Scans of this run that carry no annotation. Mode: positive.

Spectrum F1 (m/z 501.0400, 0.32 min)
Top (60-100%)	158.9224
High (25-60%)	365.1059
Mid (5-25%)	159.0279, 381.0812
Low (0-5%)	70.0654, 366.1095

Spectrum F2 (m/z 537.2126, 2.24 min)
Top (60-100%)	70.0654
High (25-60%)	169.0429
Mid (5-25%)	197.0379, 244.1288, 266.0958, 294.0910
Low (0-5%)	71.0687, 84.0814, 98.0602, 126.0549

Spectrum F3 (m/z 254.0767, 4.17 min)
Top (60-100%)	254.0767
High (25-60%)	133.0649, 231.0610
Mid (5-25%)	209.0660, 227.0759, 232.0830, 236.0661, 250.0927
Low (0-5%)	104.0516, 105.0699, 122.0191, 155.0104, 187.0086, 225.0427, 243.0552

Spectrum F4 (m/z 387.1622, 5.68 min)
Top (60-100%)	172.9428, 190.9534, 341.1309
High (25-60%)	154.9322, 323.1198
Mid (5-25%)	56.9654, 136.9213, 359.1426

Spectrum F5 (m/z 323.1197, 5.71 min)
Top (60-100%)	172.9428, 190.9534
High (25-60%)	56.9652, 154.9324
Mid (5-25%)	259.1344, 323.1195
Low (0-5%)	71.0859, 91.0183, 109.0278, 115.8510, 136.9219, 167.9477

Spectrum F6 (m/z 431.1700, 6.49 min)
Top (60-100%)	113.9639
High (25-60%)	131.9741, 211.9311, 287.1666
Mid (5-25%)	72.9374, 90.9478, 321.6783
Low (0-5%)	74.0549

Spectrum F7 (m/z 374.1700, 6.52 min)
Top (60-100%)	172.9427, 190.9531
High (25-60%)	154.9325, 369.1609
Mid (5-25%)	56.9653, 136.9218, 351.1498, 351.1879
Low (0-5%)	55.9138, 58.9492, 62.8983, 66.0623, 173.9112, 195.2326, 271.1972, 305.9108

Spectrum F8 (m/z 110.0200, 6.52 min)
Top (60-100%)	87.0042
Mid (5-25%)	77.9989, 81.0337, 88.0043, 96.0094
Low (0-5%)	97.0096

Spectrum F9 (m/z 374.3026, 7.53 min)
Top (60-100%)	374.3026
Mid (5-25%)	57.0704, 263.0465, 319.1096
Low (0-5%)	61.9866, 100.9268, 140.9622, 295.1783, 304.7388

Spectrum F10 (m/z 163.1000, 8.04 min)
Top (60-100%)	113.9637
High (25-60%)	72.9374, 131.9743, 163.0977
Mid (5-25%)	90.9477, 105.0335
Low (0-5%)	71.9295, 112.9665, 122.0712, 123.0789, 154.9902

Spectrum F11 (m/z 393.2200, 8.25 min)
Top (60-100%)	329.1771
High (25-60%)	347.1884
Mid (5-25%)	307.1363, 309.1504, 311.1668, 327.1611, 330.1812
Low (0-5%)	177.0287, 186.1977, 242.2132, 302.2250, 352.1932, 370.2086

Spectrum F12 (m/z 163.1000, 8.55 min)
Top (60-100%)	113.9638, 163.0979
High (25-60%)	72.9374, 131.9743
Mid (5-25%)	90.9478, 122.0711
Low (0-5%)	71.9296, 105.0335, 123.0790, 136.0870, 154.9902

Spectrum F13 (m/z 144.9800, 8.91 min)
Top (60-100%)	121.9662
Mid (5-25%)	62.9295, 103.9556, 144.9823

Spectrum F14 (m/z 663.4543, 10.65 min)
Top (60-100%)	495.2644
High (25-60%)	57.0703, 327.0782, 383.1402, 439.2041, 551.3276, 607.3903
Mid (5-25%)	346.9355

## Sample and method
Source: Homo sapiens
Instrument: Q Exactive
This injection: material: saliva; extract: 80% methanol; time: 12:00 h
Study: SEED - Saliva Dataset
Keywords: saliva, human, SEED
Repository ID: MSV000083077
